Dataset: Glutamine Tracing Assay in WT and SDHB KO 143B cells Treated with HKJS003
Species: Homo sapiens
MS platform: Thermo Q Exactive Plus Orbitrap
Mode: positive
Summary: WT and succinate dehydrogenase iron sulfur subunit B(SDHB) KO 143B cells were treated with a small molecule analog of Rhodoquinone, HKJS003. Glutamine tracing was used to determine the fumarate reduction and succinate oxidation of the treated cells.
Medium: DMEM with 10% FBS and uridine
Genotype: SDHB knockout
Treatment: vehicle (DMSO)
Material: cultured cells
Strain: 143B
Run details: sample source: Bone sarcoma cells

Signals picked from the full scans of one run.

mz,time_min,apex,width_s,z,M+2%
114.128,0.07,7.8e4,71,-,-
128.144,0.10,2.0e5,15,-,-
126.128,0.10,1.3e5,13,-,-
83.086,0.10,1.0e5,12,-,-
81.071,0.10,8.4e4,10,-,-
112.112,0.10,8.1e4,13,-,-
168.175,0.10,2.2e4,9,-,-
166.159,0.10,2.1e4,6,-,-
166.123,0.10,2.1e4,10,-,-
116.144,0.12,1.9e4,10,-,-
220.206,0.15,2.3e4,12,-,-
126.078,0.15,1.8e4,22,-,-
87.100,0.20,1.9e4,13,-,-
167.093,0.20,1.7e4,15,-,-
90.092,0.22,4.2e5,25,-,-
150.113,0.22,2.2e4,13,-,-
127.123,0.22,2.1e4,16,-,-
208.133,0.24,1.8e4,20,-,-
106.087,0.27,2.5e4,31,-,-
137.059,0.27,2.3e4,6,-,-
159.161,0.29,1.6e4,10,-,-
118.091,0.32,4.1e4,26,-,-
272.259,0.34,2.4e4,19,-,-
308.280,0.37,2.0e4,20,-,-
223.169,0.39,3.0e4,55,-,-
138.055,0.39,2.7e4,63,-,-
114.055,0.39,2.3e4,19,-,-
200.201,0.39,2.0e4,15,-,-
425.447,0.41,1.9e4,12,-,-
314.325,0.41,1.8e4,9,-,-
172.147,0.44,1.9e4,25,-,-
141.113,0.46,1.2e5,6,-,-
105.045,0.46,9.4e4,32,-,-
123.092,0.46,2.3e4,32,-,-
166.098,0.46,2.2e4,26,-,-
132.081,0.46,2.0e4,18,-,-
703.540,0.46,1.9e4,10,-,-
192.122,0.46,1.9e4,18,-,-
610.184,0.49,2.7e4,25,-,-
138.103,0.51,2.7e4,50,-,-
121.088,0.51,2.0e4,28,-,-
343.131,0.51,1.9e4,23,-,-
154.990,0.54,1.3e5,6,-,-
147.055,0.54,2.5e4,39,-,-
334.303,0.54,2.2e4,13,-,-
237.185,0.54,1.8e4,9,-,-
141.114,0.56,1.0e5,15,-,-
91.055,0.56,7.1e4,15,-,-
198.113,0.56,2.6e4,16,-,-
149.096,0.56,1.9e4,13,-,-
226.180,0.56,1.9e4,19,-,-
393.298,0.56,1.6e4,16,-,-
130.154,0.58,8.5e4,26,-,-
153.091,0.58,2.3e4,39,-,-
79.022,0.58,1.9e4,32,-,-
174.168,0.58,1.6e4,10,-,-
364.342,0.58,1.5e4,10,-,-
104.071,0.61,2.5e5,35,-,-
72.081,0.61,2.1e5,23,-,-
387.137,0.61,2.3e4,23,-,-
160.161,0.61,1.8e4,12,-,-
378.358,0.61,1.7e4,10,-,-
242.284,0.63,2.8e4,32,-,-
417.377,0.63,2.3e4,9,-,-
125.038,0.63,2.0e4,10,-,-
160.097,0.63,1.9e4,12,-,-
171.186,0.66,2.4e4,15,-,-
98.985,0.66,2.2e4,35,-,-
122.085,0.66,2.0e4,35,-,-
155.082,0.66,1.8e4,10,-,-
160.076,0.68,2.2e4,28,-,-
130.143,0.68,1.8e4,13,-,-
197.154,0.68,1.7e4,15,-,-
81.045,0.71,2.4e5,67,-,-
118.082,0.71,4.1e4,63,-,-
182.118,0.71,2.4e4,47,-,-
192.122,0.71,2.0e4,20,-,-
118.082,0.73,4.6e4,6,-,-
130.139,0.73,2.5e4,12,-,-
100.040,0.73,2.5e4,35,-,-
552.636,0.76,2.2e4,26,-,-
212.033,0.76,2.1e4,28,-,-
105.045,0.78,8.7e4,22,-,-
491.316,0.78,1.9e4,28,-,-
257.149,0.78,1.6e4,12,-,-
211.181,0.78,1.5e4,12,-,-
280.163,0.80,2.6e4,20,-,-
208.133,0.80,2.3e4,76,-,-
139.988,0.80,2.3e4,16,-,-
133.100,0.80,2.2e4,29,-,-
130.180,0.80,1.9e4,12,-,-
207.059,0.80,1.8e4,10,-,-
130.168,0.83,3.1e4,29,-,-
458.348,0.83,2.3e4,36,-,-
203.184,0.83,2.3e4,34,-,-
169.097,0.83,2.1e4,36,-,-
82.049,0.83,2.1e4,15,-,-
206.118,0.83,2.1e4,41,-,-
164.120,0.83,1.7e4,25,-,-
141.114,0.85,1.3e5,10,-,-
